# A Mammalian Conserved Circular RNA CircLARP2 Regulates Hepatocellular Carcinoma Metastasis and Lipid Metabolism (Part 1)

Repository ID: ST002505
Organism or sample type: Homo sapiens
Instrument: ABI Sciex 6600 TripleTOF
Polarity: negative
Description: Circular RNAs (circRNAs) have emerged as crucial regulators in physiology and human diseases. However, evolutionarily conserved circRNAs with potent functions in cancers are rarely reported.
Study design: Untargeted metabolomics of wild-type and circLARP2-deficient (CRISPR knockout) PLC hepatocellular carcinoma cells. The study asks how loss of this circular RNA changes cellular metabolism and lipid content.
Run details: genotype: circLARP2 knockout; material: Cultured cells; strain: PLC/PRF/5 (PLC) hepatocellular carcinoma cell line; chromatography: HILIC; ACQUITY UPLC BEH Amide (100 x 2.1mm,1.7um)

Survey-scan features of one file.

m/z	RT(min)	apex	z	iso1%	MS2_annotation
738.511	9.25	5.1e6	1	47	PE 36:4, C41H74NO8P [M-H]-
720.499	9.25	2.0e6	1	37
744.501	9.25	1.8e6	1	47	C43H71NO7P-
770.516	9.25	1.3e6	1	50	C45H74NO7P [M-H]-
835.537	9.27	4.1e7	1	42	PI 34:1, C43H81O13P [M-H]-
834.532	9.27	2.7e7	-	-
873.553	9.27	7.2e6	1	50	PI 37:3, C46H83O13P [M-H]-
1456.060	9.27	2.2e6	1	83
818.520	9.27	2.0e6	1	37
1479.117	9.30	1.9e6	1	91
820.573	9.30	1.4e6	1	51
1482.078	9.31	2.2e6	1	87
814.564	9.33	1.9e6	-	-	PC 35:3, C43H80NO8P [M+HCOO]-
810.568	9.35	4.8e6	1	51
844.535	9.35	2.8e6	1	51
760.558	9.35	1.5e6	1	38
776.963	9.36	1.3e6	-	-
713.564	9.36	1.3e6	-	-	C40H78N2O6P-
861.553	9.38	1.9e7	1	49	PI 36:2, C45H83O13P [M-H]-
1508.095	9.38	1.7e7	1	96
773.585	9.38	7.7e6	1	50	SM 36:2;O2, C41H81N2O6P [M+HCOO]-
776.548	9.39	4.4e8	1	46
885.553	9.39	8.3e7	1	51
716.526	9.39	4.0e7	1	47
1617.100	9.39	3.8e6	1	110
776.154	9.39	1.9e6	1	34
732.499	9.39	1.8e6	1	52
911.569	9.44	2.9e6	1	56	PI 40:5, C49H85O13P [M-H]-
1558.111	9.44	2.0e6	1	98
1494.059	9.44	1.3e6	1	96
826.563	9.46	4.2e7	1	52
762.511	9.46	2.9e7	1	47
766.544	9.46	2.8e6	1	44	C43H77NO8P-
554.481	9.46	2.4e6	1	36	C33H64NO5-
1534.112	9.47	5.6e6	1	96
1584.128	9.47	1.5e6	1	104
802.563	9.50	2.1e8	1	47	PC 34:2, C42H80NO8P [M+HCOO]-
742.542	9.50	1.8e7	1	43
760.516	9.50	1.5e7	1	49	PS 34:1, C40H76NO10P [M-H]-
1560.126	9.50	4.3e6	1	92
1520.077	9.50	1.4e6	1	91
792.561	9.52	1.7e6	1	58
852.579	9.54	2.8e7	1	53	PC 38:5, C46H82NO8P [M+HCOO]-
1546.092	9.54	1.4e6	1	83
788.526	9.55	3.8e7	1	51	PE 40:7, C45H76NO8P [M-H]-
720.500	9.55	2.7e7	1	48	C41H71NO7P-
747.521	9.57	1.1e7	1	42	PG 34:1, C40H77O10P [M-H]-
662.479	9.58	1.4e6	1	51	PE 30:0, C35H70NO8P [M-H]-
786.532	9.60	6.2e6	1	45	PS 36:2, C42H78NO10P [M-H]-
878.595	9.60	5.7e6	1	54	PC 40:6, C48H84NO8P [M+HCOO]-
810.532	9.60	2.4e6	1	48
834.569	9.62	4.4e7	1	55
746.516	9.62	6.7e6	-	-
764.548	9.63	1.4e7	1	45	PC 31:0, C39H78NO8P [M+HCOO]-
580.497	9.63	4.7e6	1	34	C35H66NO5-
774.546	9.63	3.7e6	1	44	C45H77NO7P-
1592.133	9.63	1.6e6	1	93
704.526	9.63	1.5e6	1	56
773.537	9.63	1.4e6	-	-
836.545	9.65	4.0e6	1	62
870.551	9.65	1.7e6	1	49
749.584	9.66	5.0e7	1	47	SM 34:0;O2, C39H81N2O6P [M+HCOO]-
689.563	9.66	9.4e6	1	48
873.553	9.66	4.6e6	1	51	PI 37:3, C46H83O13P [M-H]-
1507.150	9.66	2.1e6	1	94
744.567	9.68	2.9e7	1	47
698.560	9.68	7.8e6	1	44
860.584	9.69	1.7e7	1	49
908.635	9.71	1.8e6	1	56
800.563	9.71	1.3e6	1	39	C47H80NO7P [M-H]-
1586.143	9.72	1.5e6	1	99
828.579	9.74	8.0e7	1	49
688.495	9.74	4.7e7	1	41
814.565	9.74	2.1e6	1	42	PC 35:3, C43H80NO8P [M+HCOO]-
861.552	9.76	9.7e6	1	53	PI 36:2, C45H83O13P [M-H]-
768.558	9.76	5.4e6	1	47	C43H80NO8P [M-H]-
1472.073	9.76	1.2e6	1	80
1522.094	9.77	1.2e6	1	106
738.511	9.79	6.2e7	1	47
734.537	9.80	2.8e7	1	44	C39H77NO9P-
836.584	9.82	4.1e7	1	51
674.516	9.82	3.4e6	1	43	C37H73NO7P-
761.585	9.84	8.1e6	1	45	SM 35:1;O2, C40H81N2O6P [M+HCOO]-
840.579	9.84	1.6e6	1	59	PC 37:4, C45H82NO8P [M+HCOO]-
701.563	9.84	1.3e6	1	44
714.511	9.86	5.1e7	1	44
887.569	9.86	1.4e7	1	59	PI 38:3, C47H85O13P [M-H]-
704.526	9.86	2.0e6	1	42	C38H76NO8P [M-H]-
911.569	9.86	1.9e6	1	61	PI 40:5, C49H85O13P [M-H]-
878.595	9.87	4.5e6	1	57	PC 40:6, C48H84NO8P [M+HCOO]-
1175.781	9.87	2.5e6	1	82
764.525	9.89	7.3e7	1	49
862.600	9.89	2.1e7	1	56	C48H84NO7P [M+HCOO]-
760.553	9.94	3.4e7	1	46
904.612	9.94	1.7e6	1	64	PC 42:7, C50H86NO8P [M+HCOO]-
810.568	9.95	3.0e7	1	50
700.531	9.95	3.7e6	1	43	C39H75NO7P-
750.548	9.95	2.2e6	1	52
736.553	9.97	2.0e7	1	45	C39H79NO9P-
730.542	9.97	9.2e6	1	42
